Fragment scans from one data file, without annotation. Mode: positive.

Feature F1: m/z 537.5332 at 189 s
```
282.280|100
```

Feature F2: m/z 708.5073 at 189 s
```
383.143|11
495.265|91
663.451|100
```

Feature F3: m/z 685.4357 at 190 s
```
429.073|100
```

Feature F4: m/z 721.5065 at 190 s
```
59.060|100
```

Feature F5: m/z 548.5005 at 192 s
```
149.059|100
219.166|15
```

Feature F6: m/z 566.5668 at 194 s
```
283.279|65
310.308|100
```
